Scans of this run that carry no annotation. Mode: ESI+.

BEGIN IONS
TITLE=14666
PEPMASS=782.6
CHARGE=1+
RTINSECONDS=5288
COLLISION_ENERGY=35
287.5 17
349.2 21
363.4 15
411.6 16
420.1 26
501.5 20
502.2 61
516.2 17
520.4 100
542.9 16
554.0 17
599.1 17
619.3 21
652.2 35
656.0 28
754.1 17
764.8 39
766.6 21
END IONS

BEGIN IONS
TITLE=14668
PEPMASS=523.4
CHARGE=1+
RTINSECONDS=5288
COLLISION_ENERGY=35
185.0 100
337.4 29
463.4 3
505.3 98
END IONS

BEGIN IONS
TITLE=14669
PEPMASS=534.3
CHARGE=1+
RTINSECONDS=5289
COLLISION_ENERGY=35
165.0 22
177.0 16
207.0 12
209.1 30
220.9 23
237.0 46
252.7 10
264.9 15
281.0 33
296.9 18
308.9 18
325.0 14
408.6 12
425.0 13
426.1 14
426.9 100
499.0 10
516.3 12
END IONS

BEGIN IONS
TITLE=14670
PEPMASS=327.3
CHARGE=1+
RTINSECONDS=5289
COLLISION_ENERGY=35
131.0 5
145.1 4
151.1 3
165.0 4
175.2 5
177.0 4
183.0 5
215.1 5
241.5 6
251.1 20
253.0 21
255.1 10
269.1 13
270.1 6
283.1 5
288.0 6
311.2 100
312.2 5
END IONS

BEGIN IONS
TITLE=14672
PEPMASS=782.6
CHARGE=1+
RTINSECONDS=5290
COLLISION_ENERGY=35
291.4 25
310.5 25
337.7 25
341.3 29
342.4 28
410.3 22
449.3 31
489.6 49
520.5 36
563.5 33
598.2 45
626.2 27
695.0 38
723.2 28
729.1 25
736.3 59
750.1 39
764.6 100
END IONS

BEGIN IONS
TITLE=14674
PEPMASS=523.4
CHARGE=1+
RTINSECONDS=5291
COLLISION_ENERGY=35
185.1 100
337.3 31
463.4 4
477.2 3
505.3 71
END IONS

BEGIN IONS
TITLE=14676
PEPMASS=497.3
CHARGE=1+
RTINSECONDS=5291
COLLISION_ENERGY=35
185.1 30
479.5 100
END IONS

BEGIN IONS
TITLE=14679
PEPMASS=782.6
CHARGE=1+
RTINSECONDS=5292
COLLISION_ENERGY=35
259.1 17
293.5 18
413.2 19
425.1 18
441.3 28
493.0 20
497.1 29
502.2 100
520.6 20
552.3 19
561.4 17
620.2 32
634.6 23
668.4 29
722.1 18
727.1 24
733.4 31
764.6 83
END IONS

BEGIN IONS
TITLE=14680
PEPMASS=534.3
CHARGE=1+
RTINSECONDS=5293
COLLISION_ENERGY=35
165.0 25
166.1 16
209.1 23
210.1 36
222.0 15
237.2 37
238.2 48
266.0 20
281.9 45
308.9 18
325.9 19
369.8 16
409.7 15
426.0 42
427.0 60
428.0 100
499.6 14
517.4 56
END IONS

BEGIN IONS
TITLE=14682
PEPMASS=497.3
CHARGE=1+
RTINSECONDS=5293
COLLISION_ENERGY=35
185.0 34
479.4 100
END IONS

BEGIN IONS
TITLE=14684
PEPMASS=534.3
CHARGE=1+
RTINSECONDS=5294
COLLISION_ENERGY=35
165.0 20
209.0 21
210.0 14
221.1 13
222.0 11
237.1 33
238.1 34
265.1 10
280.9 14
282.0 22
297.8 13
326.0 11
425.7 30
426.8 43
427.9 100
499.8 13
517.0 21
517.7 17
END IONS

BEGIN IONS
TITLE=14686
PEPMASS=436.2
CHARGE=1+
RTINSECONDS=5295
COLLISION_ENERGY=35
201.0 5
233.4 5
275.1 5
286.2 7
296.4 5
321.2 6
350.5 7
352.1 16
372.6 6
374.3 9
377.9 9
390.4 7
400.2 10
401.2 11
409.3 4
418.2 100
419.0 65
422.3 5
END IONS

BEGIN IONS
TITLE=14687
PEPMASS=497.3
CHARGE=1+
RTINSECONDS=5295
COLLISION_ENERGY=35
185.0 44
423.4 4
479.3 100
480.2 4
END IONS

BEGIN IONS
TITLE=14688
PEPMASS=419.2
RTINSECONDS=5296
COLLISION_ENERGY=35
151.0 24
165.8 8
203.1 11
230.9 25
255.0 8
257.3 9
271.3 10
273.2 9
285.2 9
311.2 9
321.4 9
335.0 12
345.3 9
359.3 11
377.4 19
388.1 10
400.5 12
401.3 100
END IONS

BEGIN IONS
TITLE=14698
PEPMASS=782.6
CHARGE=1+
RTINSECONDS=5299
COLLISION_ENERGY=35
283.0 32
350.0 38
383.3 44
458.0 36
463.2 81
502.6 53
555.3 34
570.8 29
593.4 33
605.4 40
651.8 34
665.1 40
723.3 95
725.5 50
739.4 50
748.5 44
759.6 49
765.2 100
END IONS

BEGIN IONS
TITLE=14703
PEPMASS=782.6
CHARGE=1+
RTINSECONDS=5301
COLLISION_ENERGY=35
275.3 58
377.4 64
399.1 63
403.3 81
405.1 54
455.4 59
557.2 88
579.4 53
595.3 100
599.5 95
619.4 81
645.3 69
648.9 58
653.3 53
705.4 65
723.1 65
753.5 73
765.3 94
END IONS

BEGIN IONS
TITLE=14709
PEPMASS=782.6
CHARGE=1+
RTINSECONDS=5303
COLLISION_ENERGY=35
369.0 40
379.5 57
381.1 30
403.4 45
421.2 41
423.2 34
427.8 29
495.4 100
497.5 29
503.4 44
519.0 31
614.9 43
667.3 31
709.6 44
746.4 40
748.7 58
765.1 65
765.9 51
END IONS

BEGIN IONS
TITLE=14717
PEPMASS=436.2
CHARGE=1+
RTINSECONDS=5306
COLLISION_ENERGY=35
173.0 8
206.9 4
209.0 5
293.2 4
296.6 6
307.2 10
335.3 4
339.4 4
342.2 5
353.3 17
355.0 5
377.2 10
379.1 13
391.4 7
402.4 5
405.3 8
409.4 14
419.4 100
END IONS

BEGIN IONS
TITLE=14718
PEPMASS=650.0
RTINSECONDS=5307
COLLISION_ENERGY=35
235.6 23
337.0 22
350.4 36
420.3 24
434.1 27
461.2 27
475.3 31
477.4 36
482.5 24
489.5 32
565.5 36
573.4 28
589.2 59
592.5 38
593.8 26
605.5 36
613.8 35
631.4 100
END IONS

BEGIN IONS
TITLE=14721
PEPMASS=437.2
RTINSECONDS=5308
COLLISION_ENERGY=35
272.2 14
287.2 11
321.3 14
353.3 14
359.0 16
375.5 9
377.2 30
379.3 25
391.2 10
395.2 19
401.2 9
402.1 17
405.4 25
407.3 10
409.3 9
418.6 11
419.4 100
420.2 23
END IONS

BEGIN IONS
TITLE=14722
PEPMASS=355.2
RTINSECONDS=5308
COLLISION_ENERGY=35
149.1 10
253.1 14
255.2 13
257.2 53
267.0 31
273.1 12
281.3 9
295.0 9
309.3 10
313.2 52
314.2 38
319.2 11
326.4 47
327.5 20
331.0 23
332.1 14
336.5 12
337.3 100
END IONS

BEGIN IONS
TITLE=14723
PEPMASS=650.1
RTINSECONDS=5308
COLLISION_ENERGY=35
235.1 16
353.3 30
405.4 20
459.5 15
477.3 15
491.5 16
506.6 19
535.3 21
548.5 22
554.1 21
589.2 32
591.4 15
592.4 27
594.4 15
605.4 43
616.3 17
618.5 20
631.3 100
END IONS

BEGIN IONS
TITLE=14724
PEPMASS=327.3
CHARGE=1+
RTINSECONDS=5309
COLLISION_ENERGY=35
137.1 5
174.9 7
183.0 4
187.1 4
191.0 4
197.2 7
199.2 3
249.1 5
251.0 11
253.1 28
255.2 27
269.3 7
270.2 6
286.4 5
287.4 4
297.2 7
310.7 12
311.3 100
END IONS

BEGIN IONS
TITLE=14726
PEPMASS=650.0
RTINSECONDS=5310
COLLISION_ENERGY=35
311.2 63
387.2 43
389.3 37
429.2 31
441.3 32
445.3 36
467.5 32
489.5 31
529.3 59
537.5 45
546.6 37
589.4 36
593.2 69
594.4 32
613.2 30
630.9 31
631.6 69
632.5 100
END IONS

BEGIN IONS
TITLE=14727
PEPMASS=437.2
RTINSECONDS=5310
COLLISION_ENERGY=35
275.2 13
291.3 11
305.2 11
307.1 9
331.5 8
335.4 14
349.3 21
353.2 18
361.3 13
375.5 20
377.2 24
378.7 9
379.3 27
391.6 11
407.4 8
409.5 11
419.2 100
420.2 69
END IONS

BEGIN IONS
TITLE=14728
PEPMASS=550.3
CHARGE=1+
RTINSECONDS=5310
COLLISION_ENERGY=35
183.2 38
191.8 45
193.3 26
204.0 26
208.2 36
261.5 27
349.5 29
424.3 25
427.0 43
443.0 52
492.4 35
496.7 41
514.4 71
515.2 100
518.4 40
531.5 92
532.4 87
533.4 64
END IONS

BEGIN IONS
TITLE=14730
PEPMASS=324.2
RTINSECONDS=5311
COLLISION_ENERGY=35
212.1 3
268.2 100
END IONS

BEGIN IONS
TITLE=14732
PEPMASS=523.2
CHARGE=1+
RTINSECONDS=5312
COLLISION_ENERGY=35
177.0 16
184.1 8
185.1 73
321.2 8
329.3 10
337.2 67
351.2 13
377.5 14
448.8 9
449.5 8
462.5 9
463.4 18
465.6 13
477.2 11
487.4 15
504.2 19
505.4 100
513.3 9
END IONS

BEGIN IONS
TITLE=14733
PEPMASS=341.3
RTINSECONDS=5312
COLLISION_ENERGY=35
135.1 4
181.0 3
247.3 4
295.1 3
299.3 5
305.3 4
323.2 100
END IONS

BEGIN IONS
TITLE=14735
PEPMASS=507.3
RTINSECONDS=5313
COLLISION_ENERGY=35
273.1 4
291.1 3
293.4 3
365.3 80
373.5 3
377.5 4
405.3 5
419.4 9
425.3 3
429.1 3
433.2 5
447.3 4
449.3 12
461.1 3
471.6 7
489.3 100
END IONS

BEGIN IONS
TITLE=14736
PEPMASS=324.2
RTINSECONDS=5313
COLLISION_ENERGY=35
212.0 4
268.2 100
END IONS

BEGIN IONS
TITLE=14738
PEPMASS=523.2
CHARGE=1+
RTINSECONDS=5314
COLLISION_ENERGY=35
175.1 6
177.0 16
185.1 50
241.0 6
251.2 7
311.3 6
323.0 5
335.2 8
337.4 53
357.2 6
363.3 5
373.3 6
409.5 8
419.1 5
435.3 7
449.4 7
462.4 7
505.2 100
END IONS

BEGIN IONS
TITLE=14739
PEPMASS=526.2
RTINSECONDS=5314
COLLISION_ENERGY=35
236.2 61
338.0 38
340.3 37
345.1 37
359.8 72
392.4 45
437.0 45
438.3 52
457.4 100
465.4 43
467.2 97
473.5 58
476.4 62
480.2 44
495.2 65
507.5 85
508.3 68
509.5 42
END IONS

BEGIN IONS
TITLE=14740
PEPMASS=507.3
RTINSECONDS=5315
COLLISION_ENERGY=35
209.3 3
254.8 3
281.2 4
291.4 8
293.3 3
335.3 4
337.1 3
361.0 7
363.2 3
365.3 69
417.4 4
419.5 3
426.9 3
443.1 3
445.3 11
447.3 11
461.3 4
489.2 100
END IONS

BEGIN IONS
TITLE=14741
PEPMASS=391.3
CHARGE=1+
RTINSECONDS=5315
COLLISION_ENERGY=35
148.9 81
167.0 15
209.1 13
223.2 11
233.2 11
239.2 11
241.3 11
251.2 11
261.1 13
263.1 17
279.0 26
282.3 11
289.1 12
295.3 23
333.1 14
335.4 30
363.3 16
373.3 100
END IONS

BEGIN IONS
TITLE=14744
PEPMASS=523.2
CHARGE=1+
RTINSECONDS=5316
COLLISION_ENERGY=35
176.9 22
185.0 27
224.5 8
271.3 8
297.2 7
301.2 9
305.4 7
309.3 7
311.2 7
337.4 46
391.4 11
405.3 11
409.2 15
419.5 11
451.2 10
477.3 8
481.1 7
505.3 100
END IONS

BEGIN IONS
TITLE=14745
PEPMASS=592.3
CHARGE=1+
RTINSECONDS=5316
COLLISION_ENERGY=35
189.0 4
191.0 7
297.3 3
485.1 100
574.4 5
END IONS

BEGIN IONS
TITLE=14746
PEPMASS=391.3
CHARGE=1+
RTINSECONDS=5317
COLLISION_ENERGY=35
149.0 65
167.0 12
185.1 9
211.1 9
221.4 10
225.2 8
226.9 9
235.2 10
237.2 9
253.3 9
278.7 18
279.4 10
285.1 10
333.3 11
335.2 17
355.3 14
363.2 13
373.3 100
END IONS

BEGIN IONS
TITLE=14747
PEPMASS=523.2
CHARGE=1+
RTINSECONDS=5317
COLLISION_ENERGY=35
177.2 31
185.0 44
185.9 39
203.1 18
324.2 20
325.4 21
330.2 16
338.3 47
351.4 21
364.2 26
411.8 19
435.4 37
463.4 24
480.4 29
496.2 22
505.4 100
506.3 84
515.0 22
END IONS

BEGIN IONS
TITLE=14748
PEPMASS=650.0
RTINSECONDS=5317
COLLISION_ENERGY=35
210.8 14
361.4 15
375.3 13
383.1 13
403.2 12
413.7 15
450.9 17
459.1 37
498.5 16
533.5 19
535.9 13
563.7 12
587.3 14
589.5 16
590.5 26
591.5 15
631.3 100
632.4 37
END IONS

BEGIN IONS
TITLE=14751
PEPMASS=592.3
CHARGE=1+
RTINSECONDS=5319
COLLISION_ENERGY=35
191.0 5
223.0 3
233.1 5
235.0 4
278.9 4
297.1 5
443.1 4
485.0 100
574.7 8
END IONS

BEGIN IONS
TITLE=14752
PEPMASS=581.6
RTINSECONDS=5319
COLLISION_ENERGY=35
235.2 14
253.1 16
287.0 12
351.3 13
365.1 40
405.5 15
409.3 11
413.4 28
417.3 21
447.5 11
463.3 40
483.3 21
489.4 15
521.4 65
545.2 15
563.3 100
564.2 26
581.5 14
END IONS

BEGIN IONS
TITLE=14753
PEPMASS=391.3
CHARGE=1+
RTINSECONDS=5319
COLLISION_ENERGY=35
145.1 10
149.1 100
157.0 8
166.9 15
211.1 10
233.1 8
249.3 8
260.1 8
261.2 11
263.1 13
271.2 8
275.2 11
279.1 30
293.1 9
335.3 12
345.4 8
347.4 11
373.2 73
END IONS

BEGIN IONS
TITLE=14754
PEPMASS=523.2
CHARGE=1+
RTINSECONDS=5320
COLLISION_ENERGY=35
177.1 20
185.0 60
220.2 19
255.2 16
268.3 13
288.4 19
298.2 11
320.1 10
332.6 11
338.3 45
374.3 12
393.2 14
407.5 10
417.9 10
420.2 13
505.9 100
506.7 40
507.4 28
END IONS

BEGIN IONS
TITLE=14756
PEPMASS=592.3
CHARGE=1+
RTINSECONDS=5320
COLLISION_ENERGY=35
191.1 7
235.1 3
279.0 4
297.3 4
484.5 14
485.1 100
574.5 4
END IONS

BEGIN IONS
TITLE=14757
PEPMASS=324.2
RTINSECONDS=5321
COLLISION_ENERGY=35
268.2 100
END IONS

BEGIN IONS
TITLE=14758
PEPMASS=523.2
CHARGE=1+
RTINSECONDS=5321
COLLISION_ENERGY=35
184.9 30
232.2 11
271.3 12
288.6 15
337.1 15
338.2 22
359.5 22
370.5 14
389.2 10
392.2 13
418.8 23
433.1 11
463.9 12
493.1 11
505.2 29
506.2 100
507.3 27
515.0 36
END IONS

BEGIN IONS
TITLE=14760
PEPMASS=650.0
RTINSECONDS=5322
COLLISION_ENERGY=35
197.2 27
236.2 29
271.1 56
291.4 24
365.2 43
406.0 64
435.3 35
529.3 31
535.8 26
561.4 24
596.0 37
603.6 33
613.2 33
615.5 36
617.5 60
630.9 90
631.5 100
632.6 32
END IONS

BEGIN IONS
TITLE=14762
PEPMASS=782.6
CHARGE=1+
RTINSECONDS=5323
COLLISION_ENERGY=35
306.3 16
309.3 20
336.1 23
384.4 21
387.0 23
392.7 17
437.3 18
517.3 19
520.4 22
521.0 18
537.8 22
580.5 16
619.9 16
622.5 24
711.1 27
722.5 30
764.4 100
765.5 16
END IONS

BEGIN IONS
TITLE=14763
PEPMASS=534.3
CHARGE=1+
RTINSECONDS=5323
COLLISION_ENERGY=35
165.1 21
177.0 17
207.1 15
209.0 35
220.9 15
237.1 60
265.0 12
281.1 26
297.1 9
308.9 13
324.8 12
368.7 9
408.6 11
424.6 19
426.4 25
427.0 100
515.4 11
517.0 22
END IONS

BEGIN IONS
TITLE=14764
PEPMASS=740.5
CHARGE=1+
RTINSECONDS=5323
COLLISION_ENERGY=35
227.3 23
268.3 18
271.1 21
395.2 18
403.3 34
451.4 19
463.0 35
541.1 23
543.6 26
592.1 27
628.4 23
665.7 53
677.6 22
680.4 45
687.2 38
704.9 100
721.8 42
722.6 27
END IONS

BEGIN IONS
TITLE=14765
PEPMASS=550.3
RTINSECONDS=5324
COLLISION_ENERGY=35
191.2 41
196.6 21
279.5 17
306.5 20
312.3 19
313.2 26
346.2 28
349.2 16
385.2 22
403.1 26
419.7 18
461.5 20
462.4 18
491.3 41
499.7 22
514.7 100
532.0 53
533.2 47
END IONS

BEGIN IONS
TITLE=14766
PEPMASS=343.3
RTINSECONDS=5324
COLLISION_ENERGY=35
247.2 3
301.3 3
307.3 5
314.3 5
325.1 100
END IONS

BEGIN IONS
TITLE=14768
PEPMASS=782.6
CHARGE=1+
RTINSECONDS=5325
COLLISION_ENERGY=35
403.4 41
502.2 65
508.5 36
510.3 67
520.4 100
524.2 56
538.5 45
563.5 56
567.4 32
571.4 33
590.8 41
701.7 34
713.6 39
718.0 83
736.7 58
739.1 34
746.1 42
764.5 65
END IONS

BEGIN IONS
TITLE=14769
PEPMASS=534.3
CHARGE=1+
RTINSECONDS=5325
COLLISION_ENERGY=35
165.1 29
206.8 14
208.9 22
220.8 12
237.1 67
251.4 9
252.7 9
280.5 11
281.1 14
309.0 26
409.1 13
424.7 11
426.3 10
427.0 100
498.9 10
515.8 10
516.4 30
517.1 15
END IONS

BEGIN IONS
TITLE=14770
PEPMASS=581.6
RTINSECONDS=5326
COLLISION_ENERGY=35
223.2 15
287.1 33
293.2 14
327.4 18
335.3 20
341.4 19
363.3 17
393.2 31
411.3 16
451.3 20
461.4 17
477.3 15
507.4 35
535.4 18
537.3 15
545.6 19
563.5 100
564.2 42
END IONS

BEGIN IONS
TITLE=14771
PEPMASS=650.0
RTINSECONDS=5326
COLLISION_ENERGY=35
277.2 33
298.2 30
393.5 30
403.2 43
459.4 39
475.2 35
491.6 32
532.4 37
535.7 40
537.2 39
573.3 52
575.3 61
589.5 50
592.3 50
615.3 27
621.1 29
631.3 100
632.4 53
END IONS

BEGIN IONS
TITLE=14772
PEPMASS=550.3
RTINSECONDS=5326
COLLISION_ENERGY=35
178.9 33
264.8 35
267.5 32
287.4 29
292.8 23
302.0 58
312.2 25
313.3 53
472.6 24
487.6 26
490.2 84
492.7 38
494.4 23
504.5 36
530.1 27
531.8 100
532.7 64
542.0 34
END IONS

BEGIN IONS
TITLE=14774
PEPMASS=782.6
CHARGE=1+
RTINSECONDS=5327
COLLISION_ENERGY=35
310.3 34
312.8 26
451.2 35
465.0 56
511.5 49
520.5 51
524.1 27
546.6 34
567.0 47
593.5 74
628.7 29
630.1 32
652.4 26
661.0 37
663.0 69
746.5 100
747.2 27
764.6 53
END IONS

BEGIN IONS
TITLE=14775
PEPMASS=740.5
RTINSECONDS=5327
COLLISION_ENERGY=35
309.6 23
378.8 21
433.4 26
488.0 29
496.3 33
517.3 29
522.2 28
543.0 23
578.5 31
606.1 47
638.6 30
666.0 31
681.3 26
694.3 32
705.2 53
708.3 21
721.9 100
723.1 68
END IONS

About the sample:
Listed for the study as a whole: Petroselinum crispum, blank sample
Mass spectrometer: LTQ-FT (Thermo Fisher Scientific)
Run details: tissue: shoot; treatment: greenhouse grown, 15N labeled; organism: Petroselinum crispum; cultivar: Paramount
Title: LC-MS analysis of parsley
Repository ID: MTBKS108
